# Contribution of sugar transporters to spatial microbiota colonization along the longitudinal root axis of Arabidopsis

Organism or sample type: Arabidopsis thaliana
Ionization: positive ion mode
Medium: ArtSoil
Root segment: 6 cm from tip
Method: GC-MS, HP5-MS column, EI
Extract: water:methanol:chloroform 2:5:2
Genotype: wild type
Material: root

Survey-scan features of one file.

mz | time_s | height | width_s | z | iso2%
131.035 | 807 | 4.1e4 | 2 | 1 | -
143.052 | 807 | 3.4e4 | 1 | - | -
129.036 | 807 | 3.3e4 | 1 | - | -
129.069 | 807 | 3.3e4 | 2 | - | -
245.103 | 807 | 2.7e4 | 1 | - | -
220.083 | 807 | 2.6e4 | 2 | - | -
204.099 | 824 | 3.0e4 | 3 | 1 | -
207.032 | 826 | 3.8e4 | 2 | - | -
429.088 | 826 | 3.1e5 | 2 | 1 | 29
73.047 | 826 | 2.4e5 | 2 | 1 | -
341.018 | 826 | 1.3e5 | 2 | 1 | 21
355.069 | 826 | 1.3e5 | 2 | 1 | 22
221.084 | 826 | 9.2e4 | 2 | 1 | 12
281.051 | 826 | 5.2e4 | 2 | 1 | 18
400.984 | 826 | 4.7e4 | 2 | 1 | 27
267.000 | 826 | 2.5e4 | 2 | - | -
204.099 | 831 | 2.8e4 | 2 | 1 | 10
129.072 | 833 | 2.4e4 | 2 | - | -
273.097 | 833 | 6.6e5 | 2 | 1 | 10
73.047 | 833 | 4.1e5 | 2 | 1 | -
147.065 | 833 | 3.8e5 | 2 | 1 | -
347.115 | 833 | 2.0e5 | 2 | 1 | 15
375.109 | 833 | 1.7e5 | 2 | 1 | 15
363.146 | 833 | 1.3e5 | 2 | 1 | 15
465.159 | 833 | 9.6e4 | 2 | 1 | 20
183.046 | 833 | 9.2e4 | 2 | 1 | -
211.041 | 833 | 9.1e4 | 2 | 1 | -
257.066 | 833 | 7.6e4 | 2 | 1 | 14
149.051 | 833 | 6.6e4 | 2 | - | -
217.075 | 833 | 4.8e4 | 5 | 1 | 11
305.138 | 833 | 4.1e4 | 2 | 1 | 15
221.083 | 833 | 4.1e4 | 2 | 1 | 14
133.013 | 833 | 2.6e4 | 2 | - | -
131.035 | 833 | 2.6e4 | 2 | 1 | -
73.046 | 849 | 4.1e5 | 2 | 1 | -
173.061 | 849 | 2.5e5 | 2 | 1 | 5
157.030 | 849 | 1.6e5 | 2 | - | -
316.100 | 849 | 1.5e5 | 2 | 1 | 10
157.061 | 849 | 1.2e5 | 2 | - | -
129.037 | 849 | 7.5e4 | 2 | - | -
89.041 | 849 | 2.9e4 | 2 | 1 | -
149.052 | 849 | 2.6e4 | 3 | - | -
231.084 | 849 | 2.6e4 | 2 | - | -
217.101 | 854 | 4.9e4 | 1 | 1 | -
245.099 | 854 | 2.9e5 | 2 | 1 | 9
221.080 | 856 | 2.7e4 | 2 | 1 | 13
217.100 | 856 | 3.4e4 | 1 | 1 | -
228.104 | 858 | 3.2e4 | 2 | 1 | 6
217.101 | 861 | 6.4e4 | 1 | 1 | -
361.165 | 861 | 4.0e4 | 1 | 1 | 15
110.020 | 861 | 3.9e4 | 1 | 1 | -
204.097 | 861 | 3.3e4 | 2 | - | -
191.090 | 861 | 2.7e4 | 2 | 1 | 10
173.061 | 862 | 4.3e4 | 2 | 1 | 6
157.030 | 862 | 2.9e4 | 2 | - | -
316.099 | 862 | 2.5e4 | 2 | - | -
217.105 | 864 | 8.5e4 | 2 | 1 | 9
307.155 | 864 | 3.3e4 | 2 | 1 | 15
103.056 | 864 | 2.4e4 | 2 | 1 | -
275.111 | 867 | 4.3e4 | 2 | 1 | -
205.105 | 867 | 4.0e4 | 2 | 1 | 9
292.131 | 867 | 3.6e4 | 2 | 1 | 14
247.116 | 867 | 2.6e4 | 2 | 1 | 10
129.070 | 867 | 2.6e4 | 2 | - | -
157.067 | 868 | 2.7e4 | 2 | 1 | -
73.047 | 868 | 2.7e5 | 2 | 1 | -
217.104 | 868 | 7.7e4 | 4 | 1 | 23
319.154 | 868 | 2.5e4 | 2 | 1 | 17
331.153 | 868 | 4.8e4 | 2 | 1 | -
307.153 | 869 | 2.5e4 | 3 | 1 | 14
518.233 | 871 | 3.4e4 | 2 | 1 | 29
129.071 | 873 | 3.1e4 | 2 | - | -
191.089 | 873 | 6.1e4 | 2 | 1 | 9
295.114 | 874 | 3.6e4 | 2 | 1 | 10
204.097 | 875 | 2.6e5 | 2 | - | -
133.062 | 875 | 7.3e4 | 2 | - | -
205.105 | 877 | 2.5e5 | 2 | 1 | 8
129.071 | 877 | 1.0e5 | 2 | - | -
117.035 | 877 | 7.0e4 | 2 | 1 | 7
229.104 | 877 | 5.0e4 | 2 | 1 | 31
189.074 | 877 | 4.1e4 | 2 | 1 | -
133.052 | 877 | 2.6e4 | 2 | - | -
319.154 | 878 | 6.3e5 | 2 | 1 | 14
73.046 | 878 | 5.9e5 | 2 | 1 | -
147.064 | 878 | 4.4e5 | 2 | 1 | -
217.105 | 878 | 1.8e5 | 2 | 1 | 9
160.077 | 878 | 1.5e5 | 2 | 1 | 5
157.066 | 878 | 1.4e5 | 2 | 1 | 6
149.053 | 878 | 5.7e4 | 2 | - | -
89.041 | 878 | 3.3e4 | 2 | 1 | -
103.056 | 878 | 3.3e4 | 2 | 1 | -
217.100 | 883 | 5.1e4 | 2 | - | -
204.098 | 883 | 3.8e4 | 2 | - | -
73.047 | 887 | 1.4e5 | 2 | - | -
319.155 | 887 | 9.8e4 | 2 | 1 | 14
205.105 | 887 | 4.1e4 | 2 | 1 | 10
217.103 | 887 | 3.0e4 | 3 | 1 | 11
204.098 | 893 | 1.1e5 | 2 | - | -
73.047 | 893 | 1.6e5 | 2 | 1 | -
217.105 | 893 | 6.5e4 | 2 | 1 | 10
205.104 | 893 | 5.6e4 | 2 | - | -
319.155 | 893 | 8.3e4 | 2 | 1 | 15
332.130 | 898 | 4.9e4 | 1 | 1 | 16
73.047 | 899 | 4.2e5 | 2 | 1 | -
147.065 | 899 | 2.5e5 | 3 | 1 | -
217.105 | 899 | 1.6e5 | 1 | - | -
191.090 | 899 | 1.0e5 | 1 | 1 | 9
204.098 | 899 | 8.4e4 | 1 | - | -
218.111 | 899 | 7.2e4 | 1 | - | -
129.071 | 899 | 6.1e4 | 1 | - | -
103.056 | 899 | 5.1e4 | 1 | 1 | -
451.215 | 899 | 4.0e4 | 1 | 1 | 22
149.052 | 899 | 3.9e4 | 2 | - | -
291.124 | 899 | 3.9e4 | 1 | 1 | 14
243.116 | 899 | 3.5e4 | 1 | 1 | -
435.184 | 899 | 3.5e4 | 1 | 1 | 22
319.151 | 899 | 2.7e4 | 1 | 1 | 17
129.036 | 899 | 2.6e4 | 1 | - | -
117.036 | 899 | 2.5e4 | 2 | 1 | -
281.050 | 900 | 2.0e5 | 2 | 1 | 17
503.105 | 900 | 1.1e5 | 2 | 1 | 37
429.086 | 900 | 9.3e4 | 2 | 1 | 29
221.083 | 900 | 7.9e4 | 2 | 1 | 13
341.016 | 900 | 7.7e4 | 2 | 1 | 22
355.068 | 900 | 7.1e4 | 2 | 1 | 23
415.034 | 900 | 4.2e4 | 2 | 1 | 29
207.032 | 900 | 3.6e4 | 2 | 1 | -
204.097 | 913 | 1.1e5 | 2 | 1 | 8
191.089 | 913 | 6.7e4 | 2 | 1 | 8
217.104 | 913 | 3.1e4 | 2 | 1 | 11
293.192 | 919 | 2.8e4 | 2 | 1 | 8
204.099 | 924 | 2.4e4 | 2 | - | -
73.047 | 926 | 2.3e5 | 2 | 1 | -
147.065 | 926 | 1.6e5 | 2 | 1 | -
292.132 | 926 | 1.6e5 | 2 | 1 | 14
217.106 | 926 | 9.2e4 | 2 | 1 | 11
319.155 | 926 | 8.8e4 | 2 | 1 | 14
305.139 | 926 | 5.6e4 | 2 | 1 | 25
333.135 | 926 | 5.1e4 | 2 | 1 | 15
205.106 | 926 | 4.3e4 | 2 | 1 | 11
117.036 | 930 | 4.3e5 | 2 | 1 | 4
313.254 | 930 | 2.8e5 | 2 | 1 | 6
129.036 | 930 | 1.7e5 | 2 | 1 | -
131.049 | 930 | 3.7e4 | 2 | - | -
145.067 | 930 | 3.6e4 | 2 | 1 | -
132.058 | 930 | 2.6e4 | 2 | - | -
328.276 | 930 | 2.6e4 | 2 | 1 | 7
331.263 | 930 | 2.5e4 | 2 | 1 | 7
73.047 | 931 | 2.5e5 | 2 | 1 | -
75.026 | 931 | 2.4e5 | 2 | - | -
361.166 | 931 | 4.8e4 | 2 | 1 | 15
217.104 | 931 | 3.3e4 | 2 | 1 | 11
258.115 | 952 | 3.3e5 | 2 | 1 | 5
159.066 | 952 | 1.2e5 | 2 | 1 | -
243.092 | 952 | 1.0e5 | 2 | 1 | 6
129.056 | 952 | 3.8e4 | 2 | - | -
227.062 | 952 | 3.0e4 | 2 | 1 | -
361.164 | 956 | 2.5e4 | 1 | 1 | -
73.046 | 959 | 2.2e5 | 5 | - | -
217.104 | 959 | 1.4e5 | 4 | 1 | 9
361.163 | 959 | 1.3e5 | 2 | 1 | 16
204.097 | 959 | 4.4e4 | 2 | - | -
169.065 | 959 | 3.1e4 | 2 | 1 | 8
305.138 | 967 | 3.8e5 | 2 | 1 | 14
217.104 | 967 | 3.2e5 | 2 | 1 | 8
191.089 | 967 | 1.6e5 | 2 | 1 | 8
319.148 | 967 | 8.9e4 | 2 | - | -
432.194 | 967 | 5.9e4 | 2 | - | -
204.097 | 967 | 5.6e4 | 2 | - | -
320.146 | 967 | 3.7e4 | 2 | - | -
149.053 | 967 | 3.0e4 | 3 | - | -
133.046 | 967 | 3.0e4 | 2 | - | -
367.155 | 967 | 2.5e4 | 2 | 1 | -
73.046 | 967 | 3.1e5 | 3 | 1 | -
147.064 | 967 | 2.3e5 | 3 | 1 | -
318.145 | 967 | 2.2e5 | 2 | - | -
265.106 | 967 | 7.5e4 | 2 | 1 | 13
433.199 | 967 | 4.9e4 | 2 | 1 | 17
129.069 | 967 | 2.9e4 | 2 | - | -
355.065 | 968 | 2.8e5 | 2 | 1 | 22
281.047 | 968 | 1.2e5 | 2 | 1 | 17
221.081 | 968 | 9.4e4 | 2 | 1 | 12
429.082 | 968 | 4.5e4 | 2 | 1 | 27
341.013 | 968 | 4.2e4 | 2 | 1 | 22
207.030 | 968 | 3.2e4 | 2 | - | -
503.099 | 968 | 3.2e4 | 2 | 1 | 38
415.030 | 968 | 2.8e4 | 2 | 1 | 28
73.045 | 977 | 1.1e5 | 3 | 1 | -
361.158 | 977 | 7.8e4 | 2 | 1 | 15
217.100 | 977 | 3.0e4 | 2 | 1 | 10
319.147 | 979 | 3.2e4 | 2 | 1 | 15
79.040 | 1004 | 3.1e4 | 273 | - | -
67.052 | 1004 | 2.5e4 | 2 | - | -
81.067 | 1004 | 2.4e4 | 2 | - | -
73.045 | 1010 | 7.4e4 | 3 | 1 | -
333.127 | 1010 | 6.8e4 | 2 | 1 | 13
117.033 | 1016 | 2.7e5 | 2 | 1 | 4
341.276 | 1016 | 1.6e5 | 2 | 1 | 7
75.024 | 1016 | 1.5e5 | 2 | 1 | 7
129.032 | 1016 | 1.0e5 | 2 | 1 | -
145.063 | 1016 | 2.8e4 | 2 | 1 | -
356.298 | 1016 | 2.5e4 | 2 | 1 | 7
73.044 | 1016 | 1.2e5 | 2 | 1 | -
299.061 | 1018 | 4.4e4 | 2 | 1 | 15
342.138 | 1018 | 3.6e4 | 2 | - | -
210.994 | 1018 | 2.6e4 | 2 | 1 | 10
227.024 | 1018 | 2.5e4 | 2 | 1 | 9
315.092 | 1018 | 2.5e4 | 2 | 1 | -
333.127 | 1024 | 7.9e4 | 2 | 1 | 14
73.045 | 1024 | 1.1e5 | 3 | 1 | -
81.031 | 1026 | 5.1e4 | 1 | 1 | -
331.147 | 1026 | 4.0e4 | 1 | 1 | -
429.076 | 1030 | 2.3e5 | 2 | 1 | 29
355.059 | 1030 | 1.9e5 | 2 | 1 | 22
73.045 | 1030 | 1.5e5 | 2 | 1 | -
147.061 | 1030 | 1.2e5 | 2 | 1 | -
221.078 | 1030 | 9.7e4 | 2 | 1 | 12
281.043 | 1030 | 9.7e4 | 2 | 1 | 16
341.008 | 1030 | 5.8e4 | 2 | 1 | 22
207.027 | 1030 | 4.2e4 | 2 | 1 | 14
73.045 | 1068 | 8.9e4 | 2 | 1 | -
387.130 | 1068 | 7.2e4 | 2 | 1 | 19
299.062 | 1068 | 5.5e4 | 2 | 1 | 14
73.045 | 1087 | 2.0e5 | 2 | 1 | -
429.076 | 1087 | 1.9e5 | 2 | 1 | 29
281.043 | 1087 | 1.8e5 | 2 | 1 | 17
355.060 | 1087 | 1.6e5 | 2 | 1 | 23
221.078 | 1087 | 1.3e5 | 2 | 1 | 12
503.093 | 1087 | 1.1e5 | 2 | 1 | 37
341.008 | 1087 | 6.8e4 | 2 | 1 | 21
207.027 | 1087 | 5.3e4 | 2 | 1 | 13
295.094 | 1087 | 2.9e4 | 2 | 1 | 19
415.026 | 1087 | 2.8e4 | 2 | 1 | 29
147.062 | 1087 | 1.6e5 | 2 | 1 | -
217.099 | 1088 | 2.7e4 | 2 | 1 | 13
204.093 | 1088 | 2.9e4 | 2 | - | -
204.093 | 1102 | 2.9e4 | 2 | 1 | 10
318.140 | 1106 | 3.5e4 | 2 | 1 | 16
315.093 | 1106 | 3.1e4 | 2 | 1 | 14
217.098 | 1108 | 2.7e4 | 3 | 1 | 11
204.093 | 1130 | 2.6e4 | 2 | 1 | 9
204.094 | 1133 | 2.9e4 | 2 | 1 | 11
383.359 | 1135 | 7.7e4 | 1 | 1 | 8
217.100 | 1139 | 4.2e4 | 2 | 1 | 11
361.157 | 1139 | 2.9e4 | 2 | 1 | 17
355.059 | 1141 | 2.9e5 | 2 | 1 | 22
281.043 | 1141 | 1.9e5 | 2 | 1 | 17
73.045 | 1141 | 1.8e5 | 2 | 1 | -
147.061 | 1141 | 1.6e5 | 2 | 1 | -
429.076 | 1141 | 1.5e5 | 2 | 1 | 29
221.078 | 1141 | 1.5e5 | 2 | 1 | 12
503.092 | 1141 | 8.5e4 | 2 | 1 | 37
341.008 | 1141 | 6.6e4 | 2 | 1 | 23
207.027 | 1141 | 6.5e4 | 2 | 1 | 14
295.094 | 1141 | 4.0e4 | 2 | 1 | 18
415.024 | 1141 | 3.0e4 | 2 | 1 | 29
266.993 | 1141 | 2.6e4 | 2 | 1 | 18
400.975 | 1141 | 2.6e4 | 2 | 1 | 28
361.164 | 1190 | 8.3e6 | 1 | - | -
362.161 | 1191 | 4.9e6 | 2 | - | -
73.046 | 1191 | 4.8e6 | 2 | 1 | -
217.101 | 1191 | 3.6e6 | 2 | 1 | 10
437.191 | 1191 | 3.4e6 | 2 | 1 | 23
363.158 | 1191 | 2.6e6 | 2 | 1 | 7
169.064 | 1191 | 2.2e6 | 2 | 1 | 6
147.062 | 1191 | 1.8e6 | 2 | 1 | -
271.111 | 1191 | 1.7e6 | 2 | 1 | 11
243.116 | 1191 | 1.2e6 | 2 | 1 | -
451.205 | 1191 | 8.2e5 | 2 | 1 | 21
319.148 | 1191 | 7.9e5 | 2 | 1 | 15
129.067 | 1191 | 6.5e5 | 2 | - | -
191.086 | 1191 | 6.3e5 | 2 | 1 | 8
103.054 | 1191 | 4.7e5 | 2 | 1 | 4
331.147 | 1191 | 4.7e5 | 2 | 1 | 20
129.032 | 1191 | 4.2e5 | 2 | - | -
230.108 | 1191 | 3.5e5 | 2 | - | -
257.095 | 1191 | 3.5e5 | 2 | 1 | -
149.048 | 1191 | 3.2e5 | 2 | - | -
189.071 | 1191 | 3.0e5 | 2 | 1 | -
75.033 | 1191 | 3.0e5 | 2 | - | -
204.093 | 1191 | 2.9e5 | 2 | - | -
450.197 | 1191 | 2.6e5 | 2 | - | -
245.104 | 1191 | 2.3e5 | 2 | - | -
157.063 | 1191 | 2.3e5 | 2 | 1 | 11
347.141 | 1191 | 2.3e5 | 2 | 1 | 16
229.101 | 1191 | 2.2e5 | 2 | - | -
117.033 | 1191 | 2.0e5 | 2 | 1 | 8
205.099 | 1191 | 1.9e5 | 2 | - | -
133.011 | 1191 | 1.7e5 | 2 | - | -
143.049 | 1191 | 1.6e5 | 2 | 1 | -
215.085 | 1191 | 1.5e5 | 2 | 1 | -
155.071 | 1191 | 1.5e5 | 2 | 1 | -
345.127 | 1191 | 1.5e5 | 2 | 1 | -
133.043 | 1191 | 1.5e5 | 2 | - | -
231.101 | 1191 | 1.5e5 | 2 | - | -
305.133 | 1191 | 1.4e5 | 2 | - | -
291.117 | 1191 | 1.1e5 | 2 | - | -
438.364 | 1191 | 1.0e5 | 1 | - | -
81.031 | 1191 | 1.0e5 | 2 | 1 | -
435.174 | 1191 | 9.8e4 | 2 | - | -
259.105 | 1191 | 9.7e4 | 2 | 1 | 9
69.031 | 1191 | 9.5e4 | 2 | 1 | -
227.120 | 1191 | 9.4e4 | 2 | - | -
131.039 | 1191 | 9.3e4 | 2 | 1 | -
203.083 | 1191 | 9.3e4 | 2 | - | -
183.045 | 1191 | 8.2e4 | 2 | 1 | 26
130.063 | 1191 | 7.8e4 | 2 | - | -
241.100 | 1191 | 7.6e4 | 2 | - | -
293.130 | 1191 | 7.2e4 | 2 | 1 | -
306.137 | 1191 | 7.0e4 | 2 | - | -
109.026 | 1191 | 6.6e4 | 2 | 1 | 35
317.134 | 1191 | 6.3e4 | 2 | - | -
89.039 | 1191 | 6.0e4 | 2 | 1 | -
199.072 | 1191 | 5.9e4 | 2 | 1 | -
247.107 | 1191 | 5.5e4 | 2 | 1 | 10
255.081 | 1191 | 5.4e4 | 2 | - | -
303.150 | 1191 | 5.4e4 | 2 | - | -
153.068 | 1191 | 5.4e4 | 2 | - | -
246.103 | 1191 | 5.4e4 | 2 | - | -
436.177 | 1191 | 5.3e4 | 2 | - | -
113.038 | 1191 | 5.0e4 | 2 | - | -
232.101 | 1191 | 4.8e4 | 2 | - | -
139.053 | 1191 | 4.7e4 | 2 | - | -
101.038 | 1191 | 4.5e4 | 2 | - | -
206.097 | 1191 | 4.5e4 | 2 | - | -
233.096 | 1191 | 4.3e4 | 2 | 1 | 17
150.047 | 1191 | 4.2e4 | 2 | - | -
292.120 | 1191 | 4.0e4 | 2 | - | -
223.075 | 1191 | 4.0e4 | 2 | 1 | -
181.062 | 1191 | 3.9e4 | 2 | - | -
151.032 | 1191 | 3.8e4 | 2 | 1 | -
463.204 | 1191 | 3.7e4 | 2 | - | -
464.210 | 1191 | 3.7e4 | 2 | - | -
163.082 | 1191 | 3.6e4 | 2 | 1 | -
141.066 | 1191 | 3.6e4 | 2 | - | -
307.137 | 1191 | 3.5e4 | 2 | 1 | 12
127.053 | 1191 | 3.5e4 | 2 | - | -
374.162 | 1191 | 3.3e4 | 2 | - | -
373.156 | 1191 | 3.1e4 | 2 | - | -
173.056 | 1191 | 3.1e4 | 2 | 1 | -
142.073 | 1191 | 3.1e4 | 2 | - | -
177.066 | 1191 | 3.1e4 | 2 | 1 | 14
318.137 | 1191 | 3.0e4 | 2 | - | -
201.097 | 1191 | 3.0e4 | 2 | - | -
289.115 | 1191 | 2.7e4 | 2 | 1 | -
175.049 | 1191 | 2.6e4 | 2 | - | -
304.139 | 1191 | 2.5e4 | 2 | - | -
242.103 | 1191 | 2.4e4 | 2 | - | -
221.079 | 1191 | 3.2e5 | 2 | - | -
355.060 | 1191 | 3.2e5 | 2 | 1 | 23
429.076 | 1191 | 2.8e5 | 2 | 1 | 29
281.043 | 1191 | 2.0e5 | 2 | 1 | 17
207.029 | 1191 | 1.1e5 | 2 | - | -
222.079 | 1191 | 7.2e4 | 2 | - | -
503.092 | 1191 | 6.7e4 | 2 | - | -
295.097 | 1191 | 5.7e4 | 2 | - | -
369.111 | 1191 | 3.5e4 | 2 | - | -
415.025 | 1191 | 3.3e4 | 2 | 1 | 33
400.975 | 1191 | 3.2e4 | 2 | 1 | 30
266.994 | 1191 | 3.2e4 | 2 | 1 | 20
505.091 | 1191 | 2.5e4 | 2 | 1 | 16
326.962 | 1191 | 2.4e4 | 2 | 1 | 21
341.008 | 1191 | 7.8e4 | 2 | 1 | 24
504.093 | 1191 | 3.7e4 | 2 | - | -
361.158 | 1228 | 1.4e5 | 2 | 1 | 16
191.086 | 1228 | 5.1e4 | 2 | 1 | 9
217.097 | 1228 | 3.1e4 | 2 | 1 | 10
355.060 | 1238 | 1.8e5 | 2 | 1 | 23
429.077 | 1238 | 1.7e5 | 2 | 1 | 29
281.043 | 1238 | 1.5e5 | 2 | 1 | 16
73.045 | 1238 | 1.4e5 | 2 | 1 | -
147.062 | 1238 | 1.3e5 | 3 | 1 | -
221.078 | 1238 | 1.3e5 | 2 | 1 | 12
503.093 | 1238 | 6.9e4 | 2 | 1 | 36
207.027 | 1238 | 6.5e4 | 3 | 1 | 15
341.009 | 1238 | 5.4e4 | 2 | 1 | 24
295.095 | 1238 | 3.4e4 | 2 | 1 | 18
217.097 | 1258 | 2.8e4 | 2 | 1 | 9
361.157 | 1258 | 2.5e4 | 2 | 1 | 18
217.098 | 1264 | 3.8e4 | 2 | 1 | 9
361.156 | 1264 | 3.5e4 | 2 | 1 | 16
204.093 | 1278 | 1.2e5 | 2 | 1 | 8
239.083 | 1278 | 6.2e4 | 2 | 1 | 4
217.098 | 1278 | 5.5e4 | 2 | - | -
355.059 | 1282 | 1.3e5 | 2 | 1 | 22
281.042 | 1282 | 1.1e5 | 3 | 1 | 17
429.075 | 1282 | 1.0e5 | 2 | 1 | 30
221.077 | 1282 | 8.4e4 | 2 | 1 | 13
207.026 | 1282 | 6.6e4 | 10 | 1 | 15
503.091 | 1282 | 4.6e4 | 2 | 1 | 36
341.008 | 1282 | 4.3e4 | 2 | 1 | 21
295.093 | 1282 | 2.5e4 | 2 | 1 | 21
204.094 | 1290 | 4.0e5 | 2 | 1 | 8
239.083 | 1290 | 4.7e4 | 1 | 1 | 7
207.032 | 1290 | 3.8e4 | 1 | - | -
357.125 | 1290 | 3.6e4 | 1 | 1 | 9
79.041 | 1290 | 2.5e4 | 123 | - | -
73.045 | 1290 | 1.9e5 | 2 | 1 | -
217.100 | 1290 | 1.1e5 | 2 | 1 | 11
189.070 | 1290 | 2.7e4 | 2 | 1 | -
